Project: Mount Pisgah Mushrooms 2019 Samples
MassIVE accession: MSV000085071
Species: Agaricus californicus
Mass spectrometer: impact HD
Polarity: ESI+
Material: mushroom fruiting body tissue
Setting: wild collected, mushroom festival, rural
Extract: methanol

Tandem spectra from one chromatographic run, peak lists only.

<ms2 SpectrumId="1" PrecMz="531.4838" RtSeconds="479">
<mz>105.0407 123.0125 123.0567 131.0560 139.0893 173.9942 195.0760 276.2569 277.1231 277.2611 289.1299 313.1635 329.1557 403.2134 473.3493 477.3620 515.3438 529.3133 529.3490 529.4079 529.4668 531.4850</mz>
<height>26 21 20 18 22 24 33 112 22 18 19 17 20 19 22 19 17 22 18 28 25 1000</height>
</ms2>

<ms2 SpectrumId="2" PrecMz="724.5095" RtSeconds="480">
<mz>120.9403 135.0557 149.0727 307.1019 363.1650 364.1657 419.2290 449.3023 455.1901 456.2054 474.2814 475.2985 511.2557 512.2623 567.3233 568.3267 585.4924 586.4874 601.5201 607.3925 623.3859 624.3893 625.3887 679.4454 685.4374 686.4440 721.4745 721.6058</mz>
<height>70 86 423 69 275 68 142 107 160 69 87 150 281 64 463 225 169 81 156 59 1000 428 117 85 544 177 119 59</height>
</ms2>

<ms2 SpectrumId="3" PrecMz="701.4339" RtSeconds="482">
<mz>123.0127 133.0797 176.0427 181.0651 263.1098 341.2005 578.5233 579.4938 600.4618 600.5129 601.5117 614.5974 631.4913 634.5444 645.3718 646.3691 647.3749 698.3408 699.4298 699.5031 699.5816 699.6445 701.4273</mz>
<height>84 55 64 55 61 53 54 49 49 61 68 55 79 56 1000 283 71 56 70 69 165 81 101</height>
</ms2>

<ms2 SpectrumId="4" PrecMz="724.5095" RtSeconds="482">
<mz>123.0912 149.0723 363.1581 495.2577 496.2666 511.2650 551.3231 567.3248 571.4769 585.4892 601.5216 602.5218 607.3864 623.3880 623.5006 624.3942 624.5047 663.4601 685.4373 686.4418 687.4394 707.4694 721.3388 721.4791 721.5343 722.4872 722.6269 724.5057</mz>
<height>82 134 109 87 85 76 110 97 101 249 143 100 157 90 195 100 138 98 1000 294 115 88 78 233 163 198 149 121</height>
</ms2>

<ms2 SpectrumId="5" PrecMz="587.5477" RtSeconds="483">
<mz>119.0585 123.0151 176.0431 193.0654 209.0957 281.1241 296.1457 306.2691 307.2644 319.1859 323.1353 324.2757 326.2874 341.1969 584.4600 584.6175 585.3457 585.4600 585.5158 587.5487</mz>
<height>16 20 21 23 17 17 18 122 39 21 17 21 16 17 30 17 36 42 43 1000</height>
</ms2>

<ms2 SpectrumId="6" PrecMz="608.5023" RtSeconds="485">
<mz>123.0152 179.0422 181.0639 207.1147 209.0611 255.1028 282.2643 299.2951 303.2198 306.2701 309.3164 310.3028 327.3308 328.2405 339.1778 351.1636 501.2196 565.5623 605.4264 606.4254 606.5397 608.5015</mz>
<height>21 15 18 14 15 16 38 36 24 65 16 56 19 29 24 16 17 28 33 33 19 1000</height>
</ms2>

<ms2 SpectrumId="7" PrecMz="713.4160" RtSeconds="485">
<mz>122.0703 124.9116 137.1118 142.9250 181.0641 263.2202 277.2005 433.1680 434.1682 437.1960 461.2003 462.2061 571.4734 574.4867 575.5020 576.5078 577.5164 579.5106 595.4675 596.4652 599.5075 600.5070 601.5167 613.4839 625.4904 711.4214 711.5405 713.4161</mz>
<height>32 83 33 71 32 50 32 179 62 99 324 74 53 37 189 59 38 33 37 32 96 57 58 34 34 32 52 1000</height>
</ms2>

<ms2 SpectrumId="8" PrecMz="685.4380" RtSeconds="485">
<mz>80.9182 109.0732 135.0927 217.1811 235.1866 245.2091 263.2244 309.2290 310.2373 321.1324 337.2664 353.1444 560.4983 571.4713 572.4736 573.4723 575.5031 589.4656 622.0248 622.5538 625.4778 682.4799 682.5274 683.4254 683.5233 683.5956 683.6412 685.4369</mz>
<height>54 62 40 33 56 32 92 37 45 34 49 40 33 648 214 59 115 32 37 33 118 43 36 70 79 36 58 1000</height>
</ms2>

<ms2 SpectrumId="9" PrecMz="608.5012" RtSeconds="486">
<mz>123.0176 133.9958 162.0300 165.0292 181.0657 211.0704 223.0710 279.1027 281.2820 282.2682 283.2518 303.2140 304.2195 306.2679 307.2712 310.2968 325.2001 327.3279 328.2515 377.2601 513.3448 565.5776 605.3622 605.4133 605.4522 606.3205 606.4291 608.5011</mz>
<height>14 6 6 6 10 8 7 9 10 7 12 14 9 16 10 13 8 10 32 6 8 9 8 8 10 7 11 1000</height>
</ms2>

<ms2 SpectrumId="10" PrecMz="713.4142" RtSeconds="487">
<mz>105.0423 123.0125 124.9130 142.9242 197.0602 263.2224 306.2677 325.2827 433.1656 434.1731 437.1986 461.1995 462.1999 571.4598 575.5003 576.5016 595.4650 597.4930 599.5085 600.5135 601.5191 613.4758 615.4962 693.4495 710.5103 711.3449 711.4448 713.4135</mz>
<height>20 23 56 106 38 33 49 22 220 45 37 280 85 23 99 45 25 32 47 53 39 31 48 22 26 21 35 1000</height>
</ms2>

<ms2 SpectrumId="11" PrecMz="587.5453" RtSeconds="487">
<mz>95.0570 118.0594 165.0663 176.0465 193.0652 195.0807 211.0749 306.2679 307.2723 308.1276 324.2800 584.4757 585.3021 585.3571 585.4502 585.5160 587.5475</mz>
<height>17 21 19 32 21 22 18 555 161 17 147 34 17 25 33 23 1000</height>
</ms2>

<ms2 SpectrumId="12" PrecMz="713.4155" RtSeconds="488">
<mz>95.0562 120.9385 123.0933 124.9115 142.9245 181.0630 263.2242 433.1651 434.1717 437.1941 461.2006 462.2043 496.2715 571.4684 573.4825 575.4988 576.5005 595.4687 597.4896 599.4998 600.5024 601.5232 611.4539 613.4796 711.4580 711.5377 711.5961 713.4140</mz>
<height>32 30 38 101 53 32 26 275 53 26 325 73 26 36 27 126 29 44 30 58 27 35 31 28 42 41 26 1000</height>
</ms2>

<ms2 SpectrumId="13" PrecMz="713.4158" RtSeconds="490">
<mz>96.8913 104.0431 123.0207 124.9119 142.9253 239.2220 263.2290 337.2646 433.1660 434.1741 437.1957 461.2005 462.2014 575.4985 576.5015 587.4678 595.4685 597.4842 599.5001 601.5137 609.3864 613.4795 614.4974 641.5418 711.4346 711.4929 711.6136 713.4148</mz>
<height>24 22 25 67 91 24 26 38 289 53 42 209 61 72 23 33 41 27 82 49 35 48 24 23 41 29 32 1000</height>
</ms2>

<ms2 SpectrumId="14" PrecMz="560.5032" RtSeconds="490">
<mz>122.0709 123.0137 141.0490 148.0794 163.0537 176.0476 197.0581 235.1124 240.9460 282.2654 319.2073 392.9962 557.3267 557.4875 558.4946 560.5094</mz>
<height>49 58 47 55 50 87 48 60 52 43 60 43 44 56 77 1000</height>
</ms2>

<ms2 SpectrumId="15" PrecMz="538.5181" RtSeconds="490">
<mz>105.0414 122.0693 140.0470 162.9754 165.0333 251.1110 252.2542 256.2489 264.2544 265.0883 265.2585 281.2877 282.2641 283.2719 284.2870 293.1234 303.1407 311.2874 340.1551 499.2663 535.2709 535.3732 536.2647 536.4102 536.5256</mz>
<height>75 34 34 37 33 42 156 68 1000 36 254 64 362 99 76 39 38 70 41 70 83 42 42 151 38</height>
</ms2>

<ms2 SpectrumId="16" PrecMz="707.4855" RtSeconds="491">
<mz>325.2014 495.2641 551.3262 552.3364 607.3874 608.3951 639.4221 639.4963 640.4995 641.5033 663.4548 664.4697</mz>
<height>28 74 106 31 59 48 21 1000 520 83 80 30</height>
</ms2>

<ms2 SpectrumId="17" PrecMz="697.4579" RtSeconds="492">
<mz>80.9165 82.9138 105.0443 109.0723 120.9394 135.0927 197.0564 239.2242 252.1147 323.1390 337.2639 437.2019 575.4995 576.5080 596.4610 597.4854 598.4872 599.4949 613.4849 639.4967 640.4387 640.5012 641.4990 694.4479 694.5461 695.3346 695.4031 695.4605</mz>
<height>278 69 31 45 186 33 55 46 33 33 78 35 369 105 34 541 159 77 47 1000 31 411 96 40 33 36 43 295</height>
</ms2>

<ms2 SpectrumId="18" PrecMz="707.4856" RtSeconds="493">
<mz>90.9462 495.2623 551.3282 552.3306 607.3884 608.3849 639.4960 640.5002 641.5028 663.4539 664.4620</mz>
<height>23 58 67 23 81 34 1000 453 121 57 24</height>
</ms2>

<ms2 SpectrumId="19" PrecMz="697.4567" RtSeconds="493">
<mz>69.0366 80.9166 82.9153 97.0726 110.0776 119.0602 120.9407 123.0920 132.0769 135.0927 175.1269 237.0937 263.2296 415.2236 575.5035 576.5076 577.5082 597.4863 598.4856 599.4996 639.4944 640.5001 641.5012 694.5458 695.3375 695.3843 695.4667 697.4496</mz>
<height>29 261 78 32 34 39 88 28 29 40 54 53 27 43 357 165 37 346 202 33 1000 358 64 29 33 46 247 39</height>
</ms2>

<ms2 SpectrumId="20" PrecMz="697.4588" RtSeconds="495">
<mz>80.9166 82.9116 120.9396 123.0169 135.0886 209.1087 235.1514 263.2377 337.2775 575.5057 576.5026 577.5062 597.4863 598.4866 639.4969 640.4966 641.5058 642.5041 695.4649 695.6085</mz>
<height>306 76 83 42 35 34 34 48 36 233 154 34 230 112 1000 412 73 33 135 44</height>
</ms2>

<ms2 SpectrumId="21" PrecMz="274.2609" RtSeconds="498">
<mz>70.0311 86.0285 88.0435 91.0251 106.0583 116.0415 137.0717 155.0632 191.0648 230.1250 230.2362 254.2319 256.2485 257.2533 272.1397 274.2601</mz>
<height>30 32 92 30 244 32 28 38 32 52 50 79 275 29 30 1000</height>
</ms2>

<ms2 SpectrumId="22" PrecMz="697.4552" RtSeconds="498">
<mz>80.9160 82.9132 88.0850 95.0555 109.0701 120.9400 123.0195 195.0820 209.0596 237.0916 263.2231 337.2652 353.1491 359.2516 549.3116 575.5004 576.5005 597.4828 598.4867 599.5056 639.4968 640.4985 641.4996 695.4659 697.4477</mz>
<height>296 60 32 41 37 82 29 30 22 26 22 33 21 30 22 197 68 276 129 31 1000 375 82 97 57</height>
</ms2>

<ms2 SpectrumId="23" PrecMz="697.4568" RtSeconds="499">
<mz>80.9169 82.9141 109.0699 120.9397 137.1065 181.1048 263.2188 337.2592 359.2475 385.1695 439.2086 523.4672 575.5021 576.5110 577.5094 597.4841 598.4908 599.4944 600.4965 603.5247 639.4960 640.4998 641.5005 695.4550</mz>
<height>283 158 26 30 22 30 24 26 34 26 32 22 216 78 24 313 119 40 25 25 1000 475 88 112</height>
</ms2>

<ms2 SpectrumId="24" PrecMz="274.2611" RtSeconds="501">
<mz>88.0451 102.0615 105.0431 106.0580 117.0421 148.0643 191.0705 205.0513 230.1226 230.2323 231.1164 233.1152 256.2500 257.2536 274.2600</mz>
<height>77 36 57 146 33 25 48 30 52 53 29 51 162 52 1000</height>
</ms2>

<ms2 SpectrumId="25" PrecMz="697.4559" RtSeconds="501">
<mz>80.9161 82.9142 93.0402 109.0707 120.9379 121.0751 151.0494 209.0618 223.0536 239.0699 337.2626 359.2538 575.4965 576.5078 577.5023 597.4909 598.4839 639.4945 640.4982 641.5048 694.4363 695.3701 695.4577 695.5634</mz>
<height>228 50 23 24 51 23 22 36 22 21 41 26 171 83 23 261 103 1000 290 80 21 32 158 35</height>
</ms2>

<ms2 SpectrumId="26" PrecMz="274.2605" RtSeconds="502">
<mz>88.0447 100.0471 105.0435 106.0577 155.0625 191.0705 205.0508 212.2228 213.2242 230.2332 231.2372 254.2299 255.2403 256.2502 257.2515 274.2615</mz>
<height>73 50 34 78 21 48 34 25 23 41 29 63 22 197 33 1000</height>
</ms2>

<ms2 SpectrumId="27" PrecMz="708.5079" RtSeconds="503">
<mz>105.0428 147.0919 255.1086 379.1714 433.1674 439.2016 461.1937 495.2621 496.2602 551.3271 552.3317 553.3371 579.4690 597.4854 607.3887 608.3912 609.4021 611.4682 613.4777 614.4750 639.4953 640.4982 641.5122 663.4556 664.4596 705.5129 705.5958 706.6156</mz>
<height>60 70 57 51 63 219 88 809 351 992 324 59 70 54 1000 333 124 65 128 75 813 449 121 705 411 70 110 77</height>
</ms2>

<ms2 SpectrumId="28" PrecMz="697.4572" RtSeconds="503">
<mz>80.9159 81.0373 95.0581 109.0742 120.9408 149.1099 181.0726 184.9599 191.0473 263.2253 265.0889 351.1992 437.1957 562.5230 575.5066 576.5061 577.5086 597.4833 598.4920 599.4921 622.0385 627.4962 639.4939 640.5051 641.5037 694.4390 695.4653</mz>
<height>143 48 67 43 239 43 59 45 50 46 46 57 60 48 1000 298 114 958 387 108 45 54 286 95 55 82 455</height>
</ms2>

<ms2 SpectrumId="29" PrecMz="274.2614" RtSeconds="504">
<mz>88.0442 102.0630 105.0421 106.0589 169.9451 177.0700 178.0562 191.0641 193.0884 205.0518 212.2228 230.1252 230.2293 254.2305 256.2492 257.2492 274.2608</mz>
<height>74 46 22 47 20 16 17 34 21 16 22 48 17 17 157 30 1000</height>
</ms2>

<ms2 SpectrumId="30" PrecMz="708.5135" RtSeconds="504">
<mz>439.1975 440.1964 461.1977 495.2640 496.2639 497.2651 551.3275 552.3306 553.3328 607.3912 608.3926 609.4020 611.4667 639.5018 640.5029 663.4537 664.4569 665.4589 705.5945 708.5035</mz>
<height>124 29 22 707 206 23 966 387 68 1000 387 69 23 130 51 876 473 113 23 20</height>
</ms2>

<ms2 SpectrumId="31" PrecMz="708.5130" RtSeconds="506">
<mz>383.1315 439.1974 440.1961 495.2636 496.2673 497.2695 551.3266 552.3301 553.3325 597.4839 607.3918 608.3942 609.3959 639.4980 663.4552 664.4559 665.4608 708.5156</mz>
<height>24 146 29 768 237 48 977 406 76 20 1000 450 76 34 859 411 96 23</height>
</ms2>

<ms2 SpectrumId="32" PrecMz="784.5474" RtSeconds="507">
<mz>103.0259 105.0419 106.0453 118.0602 122.0704 123.0686 124.0608 125.0567 184.0532 185.0587 495.2620 496.2662 551.3247 552.3303 553.3354 597.4921 607.3927 608.3944 609.4012 663.4544 664.4561 665.4705 735.3950 736.3976 739.4322 740.4285 782.5714 784.5421</mz>
<height>25 740 64 52 1000 178 534 40 967 29 278 101 302 126 35 25 409 236 52 433 185 54 40 38 32 28 51 39</height>
</ms2>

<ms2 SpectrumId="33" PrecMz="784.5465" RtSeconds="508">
<mz>103.0255 105.0415 106.0447 118.0602 122.0370 122.0701 123.0675 124.0612 125.0650 184.0535 185.0561 439.1980 495.2628 496.2665 551.3260 552.3305 553.3292 607.3911 608.3922 609.3997 663.4546 664.4584 665.4579 735.4043 739.4265 749.4074 782.5749 784.5447</mz>
<height>36 729 46 68 46 1000 119 471 29 771 69 26 216 118 331 118 28 389 184 44 371 179 49 31 39 33 83 38</height>
</ms2>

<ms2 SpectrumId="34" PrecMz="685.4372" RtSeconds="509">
<mz>553.3379 685.4368</mz>
<height>6 1000</height>
</ms2>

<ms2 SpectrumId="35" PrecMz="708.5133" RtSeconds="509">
<mz>439.1989 440.2030 495.2624 496.2660 497.2709 551.3260 552.3304 553.3335 585.4874 607.3906 607.4653 608.3943 608.4700 609.3978 663.4543 664.4574 665.4579 708.5046</mz>
<height>123 41 764 268 43 942 413 67 29 1000 51 449 23 87 808 400 86 22</height>
</ms2>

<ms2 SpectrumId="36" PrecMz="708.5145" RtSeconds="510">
<mz>439.1980 440.2008 495.2628 496.2663 497.2679 551.3267 552.3297 553.3335 585.4866 607.3911 607.4672 608.3947 609.3972 663.4547 664.4585 665.4618 708.5132</mz>
<height>157 41 859 290 48 1000 383 70 27 949 27 414 84 793 369 84 25</height>
</ms2>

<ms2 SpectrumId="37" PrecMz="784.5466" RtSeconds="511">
<mz>101.0321 105.0416 106.0447 118.0595 122.0376 122.0703 123.0695 124.0610 125.0605 127.0979 184.0534 439.1980 495.2628 496.2682 497.2689 551.3273 552.3305 553.3370 599.5042 600.5096 607.3921 608.3939 609.3951 663.4555 664.4561 665.4618 739.4350 784.5442</mz>
<height>24 800 59 65 21 1000 169 587 44 24 292 44 237 87 22 323 172 31 62 27 437 213 38 373 206 59 21 33</height>
</ms2>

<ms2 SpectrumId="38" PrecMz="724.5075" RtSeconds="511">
<mz>495.2633 496.2676 551.3272 552.3297 607.3909 608.3942 663.4552 664.4584 685.4380 686.4412 687.4445</mz>
<height>114 34 138 55 137 60 104 53 1000 422 67</height>
</ms2>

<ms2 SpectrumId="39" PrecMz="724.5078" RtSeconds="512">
<mz>495.2622 496.2650 551.3276 552.3298 607.3906 608.3929 623.4935 663.4548 664.4580 685.4370 686.4402 687.4453</mz>
<height>118 38 156 57 158 69 20 115 61 1000 432 61</height>
</ms2>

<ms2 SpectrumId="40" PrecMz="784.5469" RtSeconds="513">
<mz>103.0270 105.0419 106.0458 118.0602 122.0702 123.0697 124.0616 125.0602 184.0528 263.2218 439.1982 495.2646 496.2689 551.3275 552.3301 553.3325 599.5028 600.5079 607.3920 608.3957 663.4560 664.4559 665.4592 737.4116 739.4249 749.4208 782.5763 784.5414</mz>
<height>39 805 57 56 1000 138 454 53 530 40 39 210 93 347 135 55 262 108 390 183 290 204 66 59 42 93 57 47</height>
</ms2>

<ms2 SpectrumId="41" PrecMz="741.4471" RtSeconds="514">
<mz>124.9115 142.9253 459.1844 461.2003 462.2037 463.2062 495.2661 551.3279 585.4852 586.4931 599.5040 601.5173 602.5270 607.3935 608.3951 623.5061 624.5016 639.5017 640.5015 641.5146 663.4539 664.4587 721.4783 722.4778 739.4363 741.4476</mz>
<height>36 61 8 362 66 11 20 21 35 14 16 16 10 22 10 28 15 10 17 19 23 15 26 10 38 1000</height>
</ms2>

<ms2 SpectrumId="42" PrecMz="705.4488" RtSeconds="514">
<mz>109.0717 120.9394 123.0902 263.2210 425.1991 439.1972 440.2036 495.2636 496.2636 497.2728 551.3279 552.3311 553.3292 585.4868 586.4914 587.4949 607.3911 607.4686 608.3953 608.4734 609.3929 609.4777 663.4549 664.4558 665.4647 702.4114 703.4340 705.4469</mz>
<height>36 101 43 31 28 151 35 961 168 39 1000 319 37 354 158 32 948 513 312 208 42 52 720 197 41 29 34 203</height>
</ms2>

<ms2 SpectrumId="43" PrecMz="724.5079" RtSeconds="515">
<mz>120.9401 264.2273 439.2029 447.1811 461.1993 495.2619 496.2639 551.3287 552.3286 601.5086 602.5127 607.3905 608.3943 621.4946 622.4931 623.4933 624.4968 663.4547 664.4594 685.4377 686.4412 687.4471 721.4699 722.4716</mz>
<height>76 28 46 43 46 169 50 211 88 189 48 220 79 27 39 250 58 152 90 1000 399 77 118 22</height>
</ms2>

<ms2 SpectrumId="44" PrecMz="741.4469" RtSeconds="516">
<mz>124.9117 142.9243 461.2001 462.2027 463.2064 495.2656 585.4882 599.5048 600.5067 601.5195 607.3864 608.3932 623.4999 624.5045 639.4975 663.4547 721.4786 739.4337 741.4468</mz>
<height>70 50 396 95 19 11 19 23 10 9 10 8 12 9 12 12 16 18 1000</height>
</ms2>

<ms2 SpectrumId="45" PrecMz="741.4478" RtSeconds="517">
<mz>76.0431 124.9117 142.9242 461.2001 462.2033 463.2056 585.4824 599.5036 600.5089 607.3871 615.4964 639.4997 640.5038 663.4590 739.4322 741.4473</mz>
<height>10 42 55 387 82 15 10 35 9 12 8 10 8 8 9 1000</height>
</ms2>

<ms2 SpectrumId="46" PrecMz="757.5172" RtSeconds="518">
<mz>81.0375 95.0566 109.0722 121.0752 123.0918 135.0912 137.1087 154.9880 184.0574 245.2114 263.2239 264.2261 337.2630 338.2642 477.1696 599.5038 600.5068 601.5112</mz>
<height>24 45 22 24 36 30 21 35 21 49 176 39 92 25 31 1000 436 103</height>
</ms2>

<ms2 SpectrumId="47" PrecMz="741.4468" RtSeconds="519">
<mz>124.9110 142.9229 461.1989 462.2026 463.2060 551.3284 599.5064 600.5093 607.3919 615.4941 623.5020 639.4928 741.4459</mz>
<height>50 42 359 77 13 7 21 9 11 12 9 13 1000</height>
</ms2>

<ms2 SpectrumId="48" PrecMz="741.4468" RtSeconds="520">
<mz>124.9121 142.9244 461.2007 462.2035 463.2017 599.5005 600.5031 607.3915 615.4945 616.4991 639.4973 741.4454</mz>
<height>63 65 430 105 19 30 10 12 16 10 11 1000</height>
</ms2>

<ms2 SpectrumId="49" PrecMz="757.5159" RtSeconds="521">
<mz>93.0423 95.0563 109.0731 121.0753 123.0915 147.0919 154.9883 162.0264 162.9773 245.2109 263.2210 264.2285 319.2516 337.2648 338.2703 477.1701 599.5031 600.5048 601.5095 602.5068 615.4866 755.6587</mz>
<height>23 66 46 24 28 27 28 30 22 20 137 25 31 103 26 20 1000 507 115 26 22 27</height>
</ms2>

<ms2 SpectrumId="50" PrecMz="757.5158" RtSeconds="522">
<mz>95.0556 107.0587 109.0760 119.0590 123.0902 137.1084 154.9884 161.1125 163.1252 184.0517 245.2111 263.2224 264.2267 319.2549 337.2641 338.2683 477.1822 599.5024 600.5061 601.5106 602.5124</mz>
<height>50 25 26 25 25 22 48 23 23 20 48 149 29 25 97 38 25 1000 424 80 24</height>
</ms2>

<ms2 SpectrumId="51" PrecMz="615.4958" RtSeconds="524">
<mz>105.0418 122.0704 181.0609 269.1251 281.2819 282.2687 283.2744 295.1358 296.1550 299.2935 300.2972 311.1309 313.2633 537.5267 538.5383 559.5173 613.3242 613.5498 615.4965</mz>
<height>16 16 16 18 43 141 36 16 22 96 32 16 24 33 33 16 23 39 1000</height>
</ms2>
